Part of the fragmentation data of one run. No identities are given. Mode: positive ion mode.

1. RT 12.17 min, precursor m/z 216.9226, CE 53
107.967 ... 100; 129.105 ... 56; 80.948 ... 49; 111.081 ... 31; 92.004 ... 31; 90.977 ... 28

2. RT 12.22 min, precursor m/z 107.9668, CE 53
63.000 ... 100; 66.262 ... 60; 88.456 ... 58; 64.797 ... 55; 70.184 ... 55; 91.496 ... 54; 51.184 ... 52

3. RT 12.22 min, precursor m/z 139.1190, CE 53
92.110 ... 100; 61.913 ... 38; 61.075 ... 30

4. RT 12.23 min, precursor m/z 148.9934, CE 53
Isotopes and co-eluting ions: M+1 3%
119.820 ... 100; 95.579 ... 97; 88.661 ... 97; 65.113 ... 96

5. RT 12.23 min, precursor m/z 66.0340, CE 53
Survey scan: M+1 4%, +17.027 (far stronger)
66.034 ... 100; 56.093 ... 3; 50.278 ... 3

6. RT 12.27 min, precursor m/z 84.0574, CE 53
61.575 ... 100; 56.399 ... 82; 60.620 ... 80; 57.946 ... 75

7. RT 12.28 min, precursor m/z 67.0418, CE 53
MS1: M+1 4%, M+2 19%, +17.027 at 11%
56.362 ... 100; 52.657 ... 87; 50.329 ... 77

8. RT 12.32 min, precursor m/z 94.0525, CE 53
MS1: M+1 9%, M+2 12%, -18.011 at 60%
52.019 ... 100; 92.002 ... 67; 94.053 ... 64; 92.007 ... 40

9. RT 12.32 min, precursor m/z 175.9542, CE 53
129.105 ... 100; 111.081 ... 37; 113.066 ... 36; 117.124 ... 32; 137.074 ... 31; 53.993 ... 28

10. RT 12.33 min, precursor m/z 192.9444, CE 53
92.005 ... 100; 92.000 ... 78; 106.979 ... 48; 132.108 ... 47

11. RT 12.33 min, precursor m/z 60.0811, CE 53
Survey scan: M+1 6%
60.081 ... 100; 60.045 ... 6; 60.056 ... 5

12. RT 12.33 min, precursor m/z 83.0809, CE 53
64.042 ... 100; 57.006 ... 88; 78.961 ... 84

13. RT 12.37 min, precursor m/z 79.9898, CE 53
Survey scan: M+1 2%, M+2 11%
57.471 ... 100; 67.690 ... 92; 57.272 ... 86; 52.566 ... 86

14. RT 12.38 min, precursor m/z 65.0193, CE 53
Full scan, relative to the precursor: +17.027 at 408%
60.201 ... 100; 58.273 ... 99

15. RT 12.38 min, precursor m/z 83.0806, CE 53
60.229 ... 100; 70.182 ... 98; 68.003 ... 93; 58.892 ... 87; 55.497 ... 85; 55.656 ... 75

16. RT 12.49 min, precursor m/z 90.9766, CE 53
73.084 ... 100; 50.016 ... 15; 71.069 ... 9; 55.999 ... 5

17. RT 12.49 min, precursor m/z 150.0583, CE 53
61.011 ... 100; 56.050 ... 64; 133.032 ... 37; 104.053 ... 34; 94.029 ... 28

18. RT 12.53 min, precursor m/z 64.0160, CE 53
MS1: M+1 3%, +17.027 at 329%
64.019 ... 100; 56.581 ... 31; 57.858 ... 28; 61.581 ... 26

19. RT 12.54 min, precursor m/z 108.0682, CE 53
92.002 ... 100; 63.000 ... 66; 56.992 ... 44

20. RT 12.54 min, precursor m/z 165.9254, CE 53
120.081 ... 100; 103.054 ... 36; 117.876 ... 6

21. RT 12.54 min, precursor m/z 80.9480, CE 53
54.034 ... 100; 53.998 ... 37; 67.029 ... 1

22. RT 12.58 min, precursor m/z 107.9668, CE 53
63.000 ... 100; 92.004 ... 57; 67.042 ... 44

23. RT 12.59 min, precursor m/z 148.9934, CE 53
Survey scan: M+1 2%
107.967 ... 100; 110.747 ... 84; 110.544 ... 68; 81.287 ... 65; 66.442 ... 63; 80.386 ... 62; 72.501 ... 61; 84.440 ... 59; 100.704 ... 58; 82.420 ... 58; 139.570 ... 56

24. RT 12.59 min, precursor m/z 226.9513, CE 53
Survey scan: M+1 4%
90.977 ... 100; 209.465 ... 20; 68.648 ... 20; 116.973 ... 18; 224.875 ... 17; 52.799 ... 15

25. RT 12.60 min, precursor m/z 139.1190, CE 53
92.110 ... 100; 57.006 ... 24; 54.917 ... 24

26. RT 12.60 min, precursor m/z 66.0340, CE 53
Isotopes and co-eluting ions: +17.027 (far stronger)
66.034 ... 100; 60.166 ... 3; 51.316 ... 3

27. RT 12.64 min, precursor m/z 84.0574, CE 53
56.050 ... 100; 64.159 ... 76; 72.556 ... 65; 69.492 ... 63

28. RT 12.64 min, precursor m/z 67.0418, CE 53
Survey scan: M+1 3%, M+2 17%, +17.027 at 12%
50.191 ... 100; 61.800 ... 92; 56.698 ... 92

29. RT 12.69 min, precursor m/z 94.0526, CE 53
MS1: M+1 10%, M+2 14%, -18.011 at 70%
52.019 ... 100; 94.053 ... 85; 92.005 ... 83; 52.065 ... 46

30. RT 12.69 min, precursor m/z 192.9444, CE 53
152.066 ... 100; 92.004 ... 79; 166.912 ... 63; 87.930 ... 48

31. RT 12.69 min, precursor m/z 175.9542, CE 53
129.105 ... 100; 105.474 ... 30; 89.168 ... 28; 134.817 ... 27; 148.938 ... 27; 126.381 ... 27; 170.445 ... 25; 130.517 ... 24; 78.796 ... 24; 106.349 ... 23

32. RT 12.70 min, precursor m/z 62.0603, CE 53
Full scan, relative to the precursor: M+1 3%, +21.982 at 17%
62.060 ... 100; 56.856 ... 26; 52.968 ... 25; 54.162 ... 24

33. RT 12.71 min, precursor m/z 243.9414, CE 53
107.967 ... 100; 92.005 ... 61; 92.000 ... 56; 77.943 ... 52

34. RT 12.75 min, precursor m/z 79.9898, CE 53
76.622 ... 100; 73.004 ... 97; 74.943 ... 92; 70.975 ... 91; 64.465 ... 88; 57.424 ... 86; 66.541 ... 83

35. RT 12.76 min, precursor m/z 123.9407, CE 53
77.091 ... 100; 92.002 ... 62; 118.107 ... 43; 116.109 ... 42; 117.921 ... 39; 97.965 ... 35

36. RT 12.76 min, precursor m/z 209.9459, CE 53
98.285 ... 100; 65.566 ... 99; 85.627 ... 95; 60.605 ... 82

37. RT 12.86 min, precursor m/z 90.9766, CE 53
73.084 ... 100; 63.869 ... 7; 73.794 ... 6; 56.555 ... 6; 57.097 ... 6; 85.839 ... 5; 53.302 ... 5; 66.051 ... 5; 51.763 ... 5; 59.743 ... 5; 54.208 ... 5

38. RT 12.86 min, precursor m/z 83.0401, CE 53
63.836 ... 100; 74.182 ... 97; 68.188 ... 96; 69.690 ... 86

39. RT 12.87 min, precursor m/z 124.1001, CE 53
77.091 ... 100; 59.068 ... 33; 65.067 ... 23; 75.886 ... 20; 91.971 ... 19; 61.011 ... 17

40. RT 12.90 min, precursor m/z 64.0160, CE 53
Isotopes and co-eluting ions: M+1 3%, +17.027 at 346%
64.019 ... 100; 57.549 ... 67; 53.787 ... 63; 50.917 ... 58; 54.749 ... 54; 57.013 ... 52; 62.170 ... 52

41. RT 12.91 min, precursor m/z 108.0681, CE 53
63.000 ... 100; 92.001 ... 87; 102.894 ... 67; 92.006 ... 58; 103.955 ... 56

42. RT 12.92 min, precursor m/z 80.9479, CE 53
54.034 ... 100; 53.998 ... 33; 67.029 ... 1

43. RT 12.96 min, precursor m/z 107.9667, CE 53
63.000 ... 100; 92.003 ... 88; 75.898 ... 53; 64.968 ... 44

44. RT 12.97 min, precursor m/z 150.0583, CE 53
56.050 ... 100; 61.011 ... 99; 104.053 ... 65; 93.057 ... 51; 92.003 ... 49; 108.039 ... 45; 137.097 ... 41; 90.059 ... 37; 75.006 ... 33

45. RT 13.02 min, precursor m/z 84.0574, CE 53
79.513 ... 100; 56.050 ... 93; 63.445 ... 92; 52.631 ... 86

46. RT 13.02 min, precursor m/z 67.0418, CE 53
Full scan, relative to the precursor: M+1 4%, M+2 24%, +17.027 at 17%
59.258 ... 100; 60.131 ... 96

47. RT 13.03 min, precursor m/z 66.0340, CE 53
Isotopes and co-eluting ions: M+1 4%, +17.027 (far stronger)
66.034 ... 100; 52.951 ... 3; 56.553 ... 3

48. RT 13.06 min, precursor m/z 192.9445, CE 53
136.681 ... 100; 117.599 ... 95; 125.324 ... 89; 85.620 ... 86; 76.823 ... 84; 76.770 ... 84; 67.124 ... 83; 84.403 ... 83; 76.709 ... 75; 55.552 ... 74

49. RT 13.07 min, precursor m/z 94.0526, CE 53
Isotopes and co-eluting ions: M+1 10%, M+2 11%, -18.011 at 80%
52.019 ... 100; 94.053 ... 86; 50.981 ... 66; 53.026 ... 66; 51.940 ... 61

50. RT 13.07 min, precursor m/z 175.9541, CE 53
129.105 ... 100; 111.081 ... 51; 92.002 ... 42; 113.980 ... 41; 96.070 ... 41; 157.980 ... 38; 139.933 ... 37; 63.896 ... 33

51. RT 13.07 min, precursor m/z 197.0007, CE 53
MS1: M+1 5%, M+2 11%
111.985 ... 100; 72.937 ... 78; 80.723 ... 73; 91.776 ... 73; 90.226 ... 71; 51.457 ... 63

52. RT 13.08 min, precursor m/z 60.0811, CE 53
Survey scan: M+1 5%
60.081 ... 100; 60.045 ... 5; 60.056 ... 3

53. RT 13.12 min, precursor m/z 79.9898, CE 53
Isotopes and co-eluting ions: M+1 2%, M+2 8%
65.501 ... 100; 61.829 ... 90

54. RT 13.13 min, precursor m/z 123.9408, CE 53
77.091 ... 100; 94.016 ... 24; 59.068 ... 22

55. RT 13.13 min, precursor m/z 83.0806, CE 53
61.567 ... 100; 74.507 ... 94; 54.155 ... 90; 51.772 ... 85; 74.537 ... 85

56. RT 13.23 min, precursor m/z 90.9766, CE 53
73.084 ... 100; 71.069 ... 13; 50.016 ... 8

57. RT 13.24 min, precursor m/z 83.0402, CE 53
74.097 ... 100; 73.319 ... 48; 57.427 ... 47; 61.093 ... 46

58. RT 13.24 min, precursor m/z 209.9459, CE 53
92.000 ... 100; 156.551 ... 92; 147.898 ... 88; 71.733 ... 84; 52.898 ... 76; 51.695 ... 64

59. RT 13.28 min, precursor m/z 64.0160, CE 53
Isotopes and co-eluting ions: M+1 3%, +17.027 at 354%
64.018 ... 100; 54.530 ... 33

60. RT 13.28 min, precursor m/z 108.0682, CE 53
92.004 ... 100; 63.000 ... 99; 50.271 ... 76; 72.207 ... 65; 56.328 ... 60; 50.657 ... 57

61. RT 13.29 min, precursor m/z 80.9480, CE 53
54.034 ... 100; 53.998 ... 35; 65.150 ... 1; 53.112 ... 1; 51.727 ... 1

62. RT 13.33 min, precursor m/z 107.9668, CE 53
63.000 ... 100; 92.001 ... 79; 66.034 ... 73; 51.920 ... 55

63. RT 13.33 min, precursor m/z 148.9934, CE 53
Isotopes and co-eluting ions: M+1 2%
107.967 ... 100; 71.555 ... 70; 70.322 ... 70; 74.551 ... 67; 71.199 ... 67; 66.185 ... 60

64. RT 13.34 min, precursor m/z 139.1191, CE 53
92.110 ... 100; 92.000 ... 41; 74.087 ... 33

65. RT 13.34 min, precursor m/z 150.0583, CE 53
56.050 ... 100; 103.852 ... 70; 117.100 ... 60; 68.069 ... 53

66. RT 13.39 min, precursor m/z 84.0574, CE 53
70.537 ... 100; 57.721 ... 89; 71.270 ... 88; 64.198 ... 86; 65.409 ... 80; 57.348 ... 77; 59.186 ... 74

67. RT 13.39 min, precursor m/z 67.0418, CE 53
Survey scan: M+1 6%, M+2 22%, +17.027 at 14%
67.029 ... 100; 66.034 ... 70; 67.037 ... 15; 67.001 ... 8

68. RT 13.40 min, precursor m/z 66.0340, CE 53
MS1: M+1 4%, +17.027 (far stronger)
66.034 ... 100; 53.002 ... 4; 60.167 ... 3; 62.940 ... 3; 55.979 ... 3

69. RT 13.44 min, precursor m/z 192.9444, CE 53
152.065 ... 100; 151.060 ... 82; 88.110 ... 80; 51.059 ... 74

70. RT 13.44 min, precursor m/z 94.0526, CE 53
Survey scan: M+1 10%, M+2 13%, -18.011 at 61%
94.053 ... 100; 52.019 ... 85; 82.428 ... 43; 75.816 ... 41; 62.121 ... 38; 89.841 ... 38; 57.010 ... 37; 86.277 ... 37; 75.666 ... 36; 72.507 ... 35

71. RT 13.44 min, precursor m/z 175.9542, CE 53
129.105 ... 100; 92.002 ... 85; 58.052 ... 41; 119.019 ... 39; 78.090 ... 39

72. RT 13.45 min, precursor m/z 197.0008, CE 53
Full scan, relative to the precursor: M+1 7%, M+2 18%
92.005 ... 100; 91.999 ... 99; 89.927 ... 49; 103.138 ... 47; 125.096 ... 41

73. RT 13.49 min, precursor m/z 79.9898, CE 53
59.022 ... 100

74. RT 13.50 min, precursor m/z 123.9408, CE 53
77.091 ... 100; 59.068 ... 46; 85.037 ... 20; 76.107 ... 20; 60.047 ... 17

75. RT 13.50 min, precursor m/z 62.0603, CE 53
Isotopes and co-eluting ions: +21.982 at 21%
62.060 ... 100; 53.399 ... 26; 57.466 ... 25; 56.147 ... 23

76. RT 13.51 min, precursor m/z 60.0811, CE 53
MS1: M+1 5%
60.081 ... 100; 60.056 ... 6; 60.045 ... 5

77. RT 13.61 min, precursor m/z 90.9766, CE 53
73.084 ... 100; 71.069 ... 9; 50.016 ... 6; 76.044 ... 6; 53.010 ... 6; 73.923 ... 6

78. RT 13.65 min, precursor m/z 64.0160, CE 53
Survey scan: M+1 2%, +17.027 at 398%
64.018 ... 100; 51.147 ... 53; 56.183 ... 46; 56.215 ... 46; 59.847 ... 45; 60.825 ... 45

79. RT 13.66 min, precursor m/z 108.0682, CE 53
101.995 ... 100; 72.081 ... 82; 73.082 ... 71

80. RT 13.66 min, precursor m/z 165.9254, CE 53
120.081 ... 100; 103.054 ... 27; 92.003 ... 9

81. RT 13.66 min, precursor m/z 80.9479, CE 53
54.034 ... 100; 53.998 ... 34; 62.424 ... 1

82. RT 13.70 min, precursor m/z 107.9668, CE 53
63.000 ... 100; 92.001 ... 48; 68.306 ... 45; 80.863 ... 45; 55.365 ... 42; 74.302 ... 42; 62.476 ... 38

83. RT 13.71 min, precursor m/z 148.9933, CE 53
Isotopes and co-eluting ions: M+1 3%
107.967 ... 100; 123.228 ... 85; 119.149 ... 81; 65.142 ... 77; 62.300 ... 69; 59.513 ... 61

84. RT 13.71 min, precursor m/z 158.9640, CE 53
72.081 ... 100; 55.055 ... 25; 118.087 ... 22; 92.004 ... 10

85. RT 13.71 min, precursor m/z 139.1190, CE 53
92.110 ... 100; 121.040 ... 60; 92.004 ... 50; 121.084 ... 35

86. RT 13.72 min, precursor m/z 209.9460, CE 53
92.002 ... 100; 134.088 ... 46; 90.964 ... 45; 102.952 ... 44; 63.963 ... 38

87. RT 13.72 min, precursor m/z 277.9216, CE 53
90.977 ... 100; 155.186 ... 96; 226.006 ... 94; 136.051 ... 92; 211.999 ... 92

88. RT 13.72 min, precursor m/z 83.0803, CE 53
63.694 ... 100; 65.793 ... 95; 53.149 ... 87; 59.855 ... 84

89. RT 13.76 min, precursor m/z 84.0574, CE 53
56.050 ... 100; 69.941 ... 75; 61.973 ... 71; 61.916 ... 66

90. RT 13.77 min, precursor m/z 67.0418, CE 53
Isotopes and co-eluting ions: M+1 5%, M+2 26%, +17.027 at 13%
58.237 ... 100; 54.110 ... 90; 52.593 ... 89

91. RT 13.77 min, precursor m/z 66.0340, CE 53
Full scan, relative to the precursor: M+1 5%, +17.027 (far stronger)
66.034 ... 100; 56.061 ... 3; 51.401 ... 3; 51.115 ... 3; 52.644 ... 3

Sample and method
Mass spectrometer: Thermo Q Exactive Orbitrap
Study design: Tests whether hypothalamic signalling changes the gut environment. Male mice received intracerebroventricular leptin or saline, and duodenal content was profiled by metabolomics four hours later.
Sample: run type: blank
Dataset: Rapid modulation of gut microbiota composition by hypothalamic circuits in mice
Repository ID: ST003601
